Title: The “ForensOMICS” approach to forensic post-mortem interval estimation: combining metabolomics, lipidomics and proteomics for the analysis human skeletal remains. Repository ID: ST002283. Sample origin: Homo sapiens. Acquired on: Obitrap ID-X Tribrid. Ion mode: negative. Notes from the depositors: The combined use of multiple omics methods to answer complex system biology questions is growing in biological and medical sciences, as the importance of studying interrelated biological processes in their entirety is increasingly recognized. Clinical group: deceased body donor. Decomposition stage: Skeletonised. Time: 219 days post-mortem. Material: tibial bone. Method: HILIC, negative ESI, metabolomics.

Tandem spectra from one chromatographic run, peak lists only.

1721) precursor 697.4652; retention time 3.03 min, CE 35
VS, >50%: 422.336, 661.489, 697.467
S, 20-50%: 404.325, 452.349
M, 5-20%: 80.031, 124.914, 144.071, 210.250

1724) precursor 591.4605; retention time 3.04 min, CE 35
VS, >50%: 196.833, 260.872, 512.661

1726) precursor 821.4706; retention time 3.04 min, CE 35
VS, >50%: 100.933, 158.975
S, 20-50%: 115.920, 344.995, 589.384
M, 5-20%: 137.867, 145.120, 268.193

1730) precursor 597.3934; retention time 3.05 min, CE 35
VS, >50%: 597.394
M, 5-20%: 138.041, 145.157, 164.100, 247.784, 409.207, 462.757, 491.040

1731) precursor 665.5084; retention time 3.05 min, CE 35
VS, >50%: 665.508
S, 20-50%: 597.393
M, 5-20%: 136.890, 467.345, 648.850

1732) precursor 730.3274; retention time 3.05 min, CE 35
VS, >50%: 100.934, 158.976, 462.288, 552.339, 594.383, 684.435
S, 20-50%: 199.170, 303.977, 316.866, 447.360

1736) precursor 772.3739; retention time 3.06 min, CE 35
VS, >50%: 100.933, 115.920, 158.975, 594.378, 726.477
S, 20-50%: 365.822, 383.974, 462.285, 560.155, 761.137

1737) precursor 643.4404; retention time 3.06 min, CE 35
VS, >50%: 201.878, 269.231, 311.204, 313.219, 452.231, 465.271, 507.605, 513.869, 549.933, 551.865

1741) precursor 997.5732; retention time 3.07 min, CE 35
VS, >50%: 961.597
S, 20-50%: 917.572
M, 5-20%: 163.853, 330.977, 396.296, 418.207, 536.245, 677.332, 685.876, 879.915

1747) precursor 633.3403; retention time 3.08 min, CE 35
VS, >50%: 128.008, 237.160, 238.860, 303.214, 341.788, 348.051, 359.158, 443.972, 615.333

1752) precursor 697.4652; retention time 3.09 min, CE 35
VS, >50%: 662.497
S, 20-50%: 437.360
M, 5-20%: 98.062, 122.095, 228.160, 418.345, 452.739, 591.910, 682.128

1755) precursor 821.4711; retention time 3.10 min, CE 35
VS, >50%: 100.933, 158.975
S, 20-50%: 115.920, 633.343
M, 5-20%: 258.304, 294.174, 321.353, 488.875, 706.235, 713.128

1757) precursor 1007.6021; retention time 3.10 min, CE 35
VS, >50%: 961.597
S, 20-50%: 917.570
M, 5-20%: 100.878, 209.918, 222.988, 289.943, 418.203, 545.843, 621.148

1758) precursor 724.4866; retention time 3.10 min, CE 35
VS, >50%: 173.983, 210.039, 305.073, 379.001, 419.419, 456.318, 488.189

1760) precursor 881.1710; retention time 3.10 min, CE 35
VS, >50%: 149.873, 207.127, 225.007, 469.670, 509.900, 524.586, 728.791, 797.433, 862.525
S, 20-50%: 100.129

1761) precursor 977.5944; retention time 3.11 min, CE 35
VS, >50%: 655.418
S, 20-50%: 277.179
M, 5-20%: 163.112, 188.890, 473.038

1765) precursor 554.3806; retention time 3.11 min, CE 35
VS, >50%: 494.360
S, 20-50%: 80.010, 193.175, 459.784, 515.755

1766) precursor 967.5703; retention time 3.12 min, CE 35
VS, >50%: 655.418
S, 20-50%: 106.977, 126.894, 148.002, 197.781

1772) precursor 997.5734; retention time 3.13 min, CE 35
VS, >50%: 917.571, 961.597
M, 5-20%: 211.985, 237.173, 237.243, 272.891, 277.936, 418.206, 489.038, 959.589

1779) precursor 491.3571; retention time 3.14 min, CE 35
VS, >50%: 96.959
M, 5-20%: 72.005, 79.114, 89.024, 93.973, 115.920, 131.016, 158.974, 355.319, 392.416

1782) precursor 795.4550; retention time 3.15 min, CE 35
VS, >50%: 100.933, 115.920, 158.974
M, 5-20%: 134.041, 233.890, 250.031, 293.120, 342.761, 668.215, 777.865

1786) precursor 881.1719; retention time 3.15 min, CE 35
VS, >50%: 223.027, 225.007, 707.747, 719.532
S, 20-50%: 167.007, 256.152, 268.806, 416.832, 585.811, 636.437

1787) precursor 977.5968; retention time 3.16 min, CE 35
VS, >50%: 655.420
S, 20-50%: 385.714, 596.633
M, 5-20%: 104.003, 183.981, 230.966, 231.267

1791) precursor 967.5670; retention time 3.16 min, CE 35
VS, >50%: 140.870, 183.154, 212.994, 303.193, 345.063, 552.820, 581.596, 655.419, 702.829

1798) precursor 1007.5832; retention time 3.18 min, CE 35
VS, >50%: 962.579
W, <5%: 106.956, 236.103, 501.348, 554.240, 555.240, 629.400, 630.408, 795.484, 833.521

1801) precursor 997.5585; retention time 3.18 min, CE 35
VS, >50%: 961.578
M, 5-20%: 162.055, 554.238, 629.407, 794.486, 997.557
W, <5%: 339.414, 365.160, 493.288, 793.250

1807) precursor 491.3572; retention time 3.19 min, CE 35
VS, >50%: 96.959
S, 20-50%: 100.933, 447.350
M, 5-20%: 89.024, 158.975

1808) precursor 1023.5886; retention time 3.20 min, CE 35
VS, >50%: 988.618
S, 20-50%: 944.585, 961.578
M, 5-20%: 154.006, 331.247, 471.281, 646.055, 709.725, 874.416, 978.568

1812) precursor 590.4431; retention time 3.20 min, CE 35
VS, >50%: 590.443
S, 20-50%: 350.235
M, 5-20%: 392.245
W, <5%: 78.022, 140.115, 154.060, 180.203, 209.248, 336.220, 371.050

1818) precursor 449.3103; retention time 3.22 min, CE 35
VS, >50%: 407.351
S, 20-50%: 139.076
M, 5-20%: 121.065, 355.321, 373.354
W, <5%: 118.111, 442.964

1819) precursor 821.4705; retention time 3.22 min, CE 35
VS, >50%: 100.933, 158.974
S, 20-50%: 115.920
M, 5-20%: 153.922, 423.974, 721.699, 811.117
W, <5%: 96.047, 96.857, 114.888

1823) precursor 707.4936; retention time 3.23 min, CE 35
VS, >50%: 661.493
S, 20-50%: 432.360, 450.371
M, 5-20%: 116.072, 397.246, 480.382
W, <5%: 168.114, 186.125, 280.265, 349.287

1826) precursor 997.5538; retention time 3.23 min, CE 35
VS, >50%: 961.576
M, 5-20%: 629.405, 997.547
W, <5%: 162.055, 365.159, 425.178, 458.120, 538.715, 697.331, 959.498

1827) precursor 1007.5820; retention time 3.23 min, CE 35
VS, >50%: 963.583
W, <5%: 130.061, 503.598, 504.454, 599.879, 628.370, 796.491, 941.298, 962.570, 973.601

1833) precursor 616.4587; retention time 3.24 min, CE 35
VS, >50%: 616.459
S, 20-50%: 350.235, 480.295, 570.345
M, 5-20%: 392.246
W, <5%: 333.209, 375.238, 462.284, 541.076, 554.312

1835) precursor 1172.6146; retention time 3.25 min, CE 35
VS, >50%: 159.799, 201.902, 255.183, 255.254, 585.685, 715.616, 874.247

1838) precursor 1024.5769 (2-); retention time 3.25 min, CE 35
VS, >50%: 173.401, 173.411, 988.611
S, 20-50%: 944.593, 961.579, 1024.578
M, 5-20%: 348.918, 803.879, 838.499, 1150.465

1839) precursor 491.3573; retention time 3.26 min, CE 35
VS, >50%: 89.024, 241.144, 273.186, 300.261, 302.930, 355.319, 452.929

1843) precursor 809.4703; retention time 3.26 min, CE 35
VS, >50%: 100.933, 158.974
S, 20-50%: 115.920
W, <5%: 138.839, 140.877, 159.845, 164.895, 168.220, 310.245, 330.191

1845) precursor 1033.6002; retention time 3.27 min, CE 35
VS, >50%: 987.593
M, 5-20%: 655.419, 943.587
W, <5%: 268.764, 536.247, 575.385, 679.181, 697.332, 820.499, 867.786

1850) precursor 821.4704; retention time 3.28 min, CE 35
VS, >50%: 100.933, 158.974
S, 20-50%: 115.920
M, 5-20%: 268.013, 538.537, 544.349, 641.728, 688.409
W, <5%: 131.924, 142.906

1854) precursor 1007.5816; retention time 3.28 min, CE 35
VS, >50%: 963.582
M, 5-20%: 274.066, 280.719, 420.220, 463.559, 534.817, 642.761, 698.156, 847.715, 860.535

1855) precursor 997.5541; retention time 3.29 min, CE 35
VS, >50%: 961.577
M, 5-20%: 242.987, 249.802, 258.216, 274.111, 424.367, 630.440, 701.116, 833.063, 862.663

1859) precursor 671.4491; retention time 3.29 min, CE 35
VS, >50%: 635.473, 671.452
S, 20-50%: 134.146, 156.881, 180.787, 182.073, 263.868, 293.104, 359.964, 468.067

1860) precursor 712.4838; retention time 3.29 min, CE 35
VS, >50%: 712.489
S, 20-50%: 649.494, 676.510
M, 5-20%: 187.811, 258.785, 377.235, 406.346, 424.354, 576.436, 674.917

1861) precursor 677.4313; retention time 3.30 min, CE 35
VS, >50%: 471.265, 677.431
M, 5-20%: 409.309
W, <5%: 229.206, 288.288, 327.128, 336.321, 352.361, 394.286, 408.180

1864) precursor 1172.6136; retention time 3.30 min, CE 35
VS, >50%: 141.870, 159.879, 334.736, 419.241, 458.752, 547.287, 900.530, 953.375, 977.816
S, 20-50%: 115.929

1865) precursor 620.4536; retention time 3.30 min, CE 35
VS, >50%: 620.454
S, 20-50%: 350.235
W, <5%: 102.076, 122.849, 185.002, 219.002, 237.211, 238.979, 281.007, 408.243

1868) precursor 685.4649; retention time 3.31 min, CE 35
VS, >50%: 649.488, 685.464
S, 20-50%: 406.342, 424.352
M, 5-20%: 130.087, 168.113, 186.124, 411.259, 454.363
W, <5%: 254.248

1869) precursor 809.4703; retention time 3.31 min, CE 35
VS, >50%: 100.933, 158.975
S, 20-50%: 115.920
W, <5%: 99.925, 349.825, 356.008, 375.100, 641.564, 758.883

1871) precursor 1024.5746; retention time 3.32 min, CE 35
VS, >50%: 988.607
S, 20-50%: 663.322, 693.334, 1000.709
M, 5-20%: 130.061, 202.933

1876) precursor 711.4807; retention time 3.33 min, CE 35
VS, >50%: 675.509, 711.486
S, 20-50%: 432.361, 450.372
M, 5-20%: 116.071, 168.114, 186.125, 411.263, 480.383
W, <5%: 349.286

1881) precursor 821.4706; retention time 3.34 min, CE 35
VS, >50%: 158.975
S, 20-50%: 100.933, 115.920
M, 5-20%: 131.057, 243.080, 252.050, 289.267, 350.778, 429.246, 546.723

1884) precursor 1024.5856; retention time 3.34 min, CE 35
VS, >50%: 988.604
S, 20-50%: 944.591
M, 5-20%: 174.142, 239.169, 302.749, 308.198, 352.112, 386.773, 513.027, 663.319

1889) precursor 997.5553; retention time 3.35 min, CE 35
VS, >50%: 961.579
M, 5-20%: 113.141, 113.926, 147.048, 194.994, 250.759

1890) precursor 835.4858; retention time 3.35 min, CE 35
VS, >50%: 100.933, 158.974
S, 20-50%: 115.920
W, <5%: 206.139, 246.046, 265.703, 426.931, 548.523, 614.188, 789.599

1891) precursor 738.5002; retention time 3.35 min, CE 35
VS, >50%: 675.504, 738.497
S, 20-50%: 100.933, 115.920, 218.967, 264.131, 432.356, 477.947, 498.577, 608.674

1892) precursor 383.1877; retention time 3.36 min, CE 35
VS, >50%: 383.188
S, 20-50%: 116.928
M, 5-20%: 99.925, 100.933, 115.920
W, <5%: 84.938, 127.956, 321.188, 339.198, 353.177

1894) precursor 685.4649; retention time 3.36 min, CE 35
VS, >50%: 649.488, 685.464
S, 20-50%: 406.341, 424.352
M, 5-20%: 130.086, 168.113, 411.259, 454.363
W, <5%: 254.247, 323.268

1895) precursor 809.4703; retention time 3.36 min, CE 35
VS, >50%: 100.933, 158.974
S, 20-50%: 115.920
M, 5-20%: 247.282, 306.195, 580.301, 592.096, 701.234
W, <5%: 99.925, 132.960

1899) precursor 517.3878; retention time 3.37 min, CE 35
VS, >50%: 517.388
S, 20-50%: 164.047, 413.340, 481.424, 499.462
M, 5-20%: 173.059, 244.886, 398.317, 419.423, 473.482

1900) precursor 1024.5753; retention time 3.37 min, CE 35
VS, >50%: 988.603
M, 5-20%: 159.156, 173.058, 190.773, 197.999, 241.885, 250.198, 255.932, 399.782, 623.118

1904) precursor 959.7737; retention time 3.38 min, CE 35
VS, >50%: 675.504
S, 20-50%: 432.357, 450.368
M, 5-20%: 168.113, 186.124, 480.379
W, <5%: 280.261, 344.769, 575.131, 757.215

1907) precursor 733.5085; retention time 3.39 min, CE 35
VS, >50%: 424.352, 649.488, 688.508
S, 20-50%: 158.975, 288.007, 321.781, 323.127, 383.725, 406.342, 559.117

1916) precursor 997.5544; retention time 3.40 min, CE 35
VS, >50%: 961.577
M, 5-20%: 245.887, 365.160, 435.338, 545.105, 587.460, 794.484, 997.552
W, <5%: 112.885, 141.858

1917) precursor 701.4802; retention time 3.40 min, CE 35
VS, >50%: 424.355, 663.509, 701.484
S, 20-50%: 406.345, 565.381, 665.515
M, 5-20%: 130.087, 168.114, 186.124, 454.365

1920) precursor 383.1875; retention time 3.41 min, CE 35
VS, >50%: 383.188
S, 20-50%: 116.928
M, 5-20%: 99.925, 100.933
W, <5%: 84.938, 115.920, 321.188, 339.197, 353.177, 371.187

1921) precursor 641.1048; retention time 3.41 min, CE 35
VS, >50%: 463.272, 505.319, 595.369
S, 20-50%: 100.933, 156.166, 158.975, 480.194, 525.931, 613.763
M, 5-20%: 117.871

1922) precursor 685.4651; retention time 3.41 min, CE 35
VS, >50%: 649.488, 685.464
S, 20-50%: 406.342, 424.352
M, 5-20%: 112.985, 413.219, 504.864, 507.314, 639.324, 639.415

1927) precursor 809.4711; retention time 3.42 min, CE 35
VS, >50%: 100.933, 115.920, 158.974
S, 20-50%: 126.835, 167.053, 316.719, 333.676, 488.993, 641.669
M, 5-20%: 101.996

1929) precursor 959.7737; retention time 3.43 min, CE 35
VS, >50%: 675.504
S, 20-50%: 432.358
M, 5-20%: 185.087, 364.348, 450.368, 480.379, 584.256, 795.692, 897.562
W, <5%: 98.898

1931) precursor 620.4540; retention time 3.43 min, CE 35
VS, >50%: 620.455
M, 5-20%: 84.009, 88.008, 129.901, 217.033, 325.312, 350.235, 409.657, 435.382, 539.245

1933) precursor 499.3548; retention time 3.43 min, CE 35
VS, >50%: 73.993, 88.975, 284.244

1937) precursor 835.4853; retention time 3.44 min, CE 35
VS, >50%: 100.933, 158.975
S, 20-50%: 115.920
W, <5%: 116.927, 188.937, 279.031, 327.322, 807.674, 823.089, 829.842

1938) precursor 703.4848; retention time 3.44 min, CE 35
VS, >50%: 158.976, 169.994, 383.939, 395.733, 438.523, 518.393, 665.515
S, 20-50%: 120.894, 275.021, 487.723

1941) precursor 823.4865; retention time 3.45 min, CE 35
VS, >50%: 100.933, 158.975
S, 20-50%: 115.920
W, <5%: 116.928, 144.936, 145.062, 308.722, 472.162, 483.381, 715.472

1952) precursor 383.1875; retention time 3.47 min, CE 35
VS, >50%: 383.188
S, 20-50%: 116.928
M, 5-20%: 99.925, 161.858, 210.914, 316.883, 355.701

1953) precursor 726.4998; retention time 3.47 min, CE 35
VS, >50%: 590.448
S, 20-50%: 690.529, 726.505
M, 5-20%: 112.986, 130.087, 432.360, 433.365, 451.374
W, <5%: 219.163, 352.784

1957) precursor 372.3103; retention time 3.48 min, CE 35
VS, >50%: 64.894, 65.937, 76.980, 112.100, 147.809

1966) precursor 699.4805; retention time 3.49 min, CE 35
VS, >50%: 663.509, 699.486
S, 20-50%: 406.344, 424.355, 454.366
M, 5-20%: 130.087, 168.115, 186.125, 425.278
W, <5%: 199.182

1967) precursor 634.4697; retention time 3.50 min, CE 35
VS, >50%: 634.470
M, 5-20%: 216.764, 309.253, 331.946, 350.237, 598.433

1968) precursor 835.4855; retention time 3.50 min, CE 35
VS, >50%: 100.933, 158.974
S, 20-50%: 115.920
M, 5-20%: 177.070, 189.190, 404.149, 496.716, 598.278, 832.156
W, <5%: 104.993

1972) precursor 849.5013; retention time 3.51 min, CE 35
VS, >50%: 100.933, 158.975
S, 20-50%: 115.920
W, <5%: 99.925, 116.928, 317.220, 423.037, 433.776, 517.391, 586.912

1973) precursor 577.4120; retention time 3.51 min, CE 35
VS, >50%: 243.195
S, 20-50%: 197.190, 577.413
M, 5-20%: 333.209, 559.471
W, <5%: 229.172, 233.817, 304.913, 417.033, 515.481

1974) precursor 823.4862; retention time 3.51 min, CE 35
VS, >50%: 100.933, 158.974
S, 20-50%: 115.920
M, 5-20%: 115.916, 130.054, 144.964, 254.747, 549.548
W, <5%: 88.881, 114.130

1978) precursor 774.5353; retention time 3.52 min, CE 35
VS, >50%: 689.519
S, 20-50%: 432.357, 450.368, 480.379
M, 5-20%: 130.087, 158.975, 168.113, 186.124, 280.262, 540.019

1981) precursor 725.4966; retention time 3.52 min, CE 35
VS, >50%: 689.525, 725.502
S, 20-50%: 432.360, 450.371
M, 5-20%: 130.087, 168.115, 186.125, 425.278, 480.382
W, <5%: 349.287

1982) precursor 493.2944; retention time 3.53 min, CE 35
VS, >50%: 219.029, 493.294
M, 5-20%: 89.024, 100.933, 113.153, 191.034, 285.270, 315.302, 447.382, 468.542

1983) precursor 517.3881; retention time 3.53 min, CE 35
VS, >50%: 517.388
S, 20-50%: 164.047, 413.341
M, 5-20%: 112.985, 173.060, 233.822, 277.903, 398.317
W, <5%: 86.031, 385.772

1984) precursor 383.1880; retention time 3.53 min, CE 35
VS, >50%: 383.188
S, 20-50%: 84.009, 93.130, 161.031, 240.267, 251.808, 256.126

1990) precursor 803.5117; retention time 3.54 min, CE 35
VS, >50%: 112.985
M, 5-20%: 266.754, 348.889, 375.290, 411.282, 578.355, 689.518, 784.916, 803.507
W, <5%: 151.957

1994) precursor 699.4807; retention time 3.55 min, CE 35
VS, >50%: 663.509, 699.487
S, 20-50%: 406.345, 424.357
M, 5-20%: 168.114, 245.048, 454.365, 661.253, 662.467, 682.034

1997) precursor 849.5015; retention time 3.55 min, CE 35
VS, >50%: 100.933, 115.920, 158.975
W, <5%: 99.925, 116.928, 159.972, 179.039, 273.795, 623.283, 741.051

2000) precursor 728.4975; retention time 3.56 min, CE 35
VS, >50%: 690.528
S, 20-50%: 433.364, 451.375, 592.452
M, 5-20%: 130.087, 432.360, 444.158, 450.369, 481.384, 692.535

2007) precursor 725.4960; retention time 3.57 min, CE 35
VS, >50%: 689.525, 725.501
S, 20-50%: 432.360, 450.371
M, 5-20%: 130.087, 168.114, 186.125, 349.287, 425.278, 480.382

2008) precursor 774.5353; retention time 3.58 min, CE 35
VS, >50%: 689.519
S, 20-50%: 432.358, 450.368, 480.378
M, 5-20%: 158.975, 168.113, 425.274, 427.341, 493.550, 755.793

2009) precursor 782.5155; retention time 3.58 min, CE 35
VS, >50%: 782.515
S, 20-50%: 620.464
M, 5-20%: 96.969
W, <5%: 86.948, 92.915, 173.078, 194.782, 436.389, 502.175, 575.640

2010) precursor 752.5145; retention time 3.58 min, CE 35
VS, >50%: 689.521, 752.515
S, 20-50%: 210.121, 231.921, 278.868, 331.976, 369.336, 370.339, 447.953, 473.296

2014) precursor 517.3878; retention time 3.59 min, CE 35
VS, >50%: 517.387
S, 20-50%: 112.985, 164.047, 398.318, 413.340
M, 5-20%: 70.966, 115.087, 124.116, 196.064, 346.040

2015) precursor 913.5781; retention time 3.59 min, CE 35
VS, >50%: 913.580
S, 20-50%: 257.153
M, 5-20%: 206.158, 277.178, 394.000, 605.380
W, <5%: 118.852, 123.046, 153.007, 164.163

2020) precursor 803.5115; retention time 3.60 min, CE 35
VS, >50%: 112.985
S, 20-50%: 430.407, 441.259
M, 5-20%: 141.106, 149.876, 176.009, 177.149, 213.947, 309.373, 430.172

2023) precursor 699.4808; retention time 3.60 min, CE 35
VS, >50%: 663.509, 699.486
S, 20-50%: 420.361, 438.371
M, 5-20%: 81.933, 162.907, 238.286, 468.380, 550.748, 583.155

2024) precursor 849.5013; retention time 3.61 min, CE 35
VS, >50%: 100.933, 158.974
S, 20-50%: 115.920
M, 5-20%: 803.893
W, <5%: 182.801, 341.740, 405.693, 481.905, 528.318, 534.162

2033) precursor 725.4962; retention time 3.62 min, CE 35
VS, >50%: 689.524, 725.501
S, 20-50%: 432.360, 450.371
M, 5-20%: 130.087, 168.115, 186.125, 349.286, 425.278, 480.382

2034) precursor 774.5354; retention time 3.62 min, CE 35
VS, >50%: 450.368, 689.519
S, 20-50%: 432.356, 480.379
M, 5-20%: 158.974, 189.857, 426.938, 531.832, 596.385, 616.784

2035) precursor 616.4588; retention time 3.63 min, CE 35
VS, >50%: 480.295, 616.459
S, 20-50%: 570.344
M, 5-20%: 80.965, 348.220, 350.235, 375.237, 462.285
W, <5%: 79.957, 390.232

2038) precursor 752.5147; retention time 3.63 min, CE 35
VS, >50%: 716.537, 752.511
S, 20-50%: 186.220, 192.866, 193.943, 194.023, 235.020, 394.955, 556.961, 616.456

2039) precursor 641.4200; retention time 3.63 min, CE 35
VS, >50%: 307.203, 641.419
S, 20-50%: 78.958, 293.187, 333.208, 463.272, 505.319, 595.369
M, 5-20%: 463.238, 616.310

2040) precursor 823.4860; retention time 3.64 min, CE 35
VS, >50%: 100.933, 158.974
S, 20-50%: 115.920
M, 5-20%: 122.836, 164.804, 354.679, 391.373, 591.495
W, <5%: 106.954

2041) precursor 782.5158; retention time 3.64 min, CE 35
VS, >50%: 782.516
S, 20-50%: 620.463
M, 5-20%: 114.958, 115.909, 119.161, 349.849, 394.253, 455.507, 508.106, 765.463

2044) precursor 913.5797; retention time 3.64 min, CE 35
VS, >50%: 913.579
S, 20-50%: 257.153
M, 5-20%: 605.381
W, <5%: 180.217, 242.786, 277.179, 331.061, 385.438, 401.684, 632.472

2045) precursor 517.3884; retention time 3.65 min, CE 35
VS, >50%: 112.985, 517.386
S, 20-50%: 122.881, 164.048, 206.210, 251.742, 366.757, 413.340, 507.016

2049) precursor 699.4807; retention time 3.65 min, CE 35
VS, >50%: 663.509, 699.486
S, 20-50%: 420.360, 438.371
M, 5-20%: 130.088, 168.114, 411.263, 468.382
W, <5%: 185.166, 337.285

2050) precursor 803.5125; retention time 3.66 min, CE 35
VS, >50%: 112.985, 134.820, 191.186, 225.902, 286.351, 539.171, 539.721, 571.596, 584.077
S, 20-50%: 97.084

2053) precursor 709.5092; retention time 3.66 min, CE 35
VS, >50%: 664.512
S, 20-50%: 439.374
M, 5-20%: 130.088, 420.360, 421.364, 438.371, 468.382, 469.385
W, <5%: 185.166, 186.125

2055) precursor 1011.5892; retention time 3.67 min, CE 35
VS, >50%: 975.612
S, 20-50%: 931.586
M, 5-20%: 390.175, 404.191, 421.319, 663.311, 839.500, 926.132, 958.993
W, <5%: 141.165

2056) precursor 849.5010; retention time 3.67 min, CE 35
VS, >50%: 100.933, 158.974
S, 20-50%: 115.920
M, 5-20%: 185.952, 190.941, 263.172

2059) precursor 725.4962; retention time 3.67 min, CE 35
VS, >50%: 689.525, 725.502
S, 20-50%: 432.360, 450.372
M, 5-20%: 130.087, 168.114, 300.214, 446.376, 464.387, 480.380
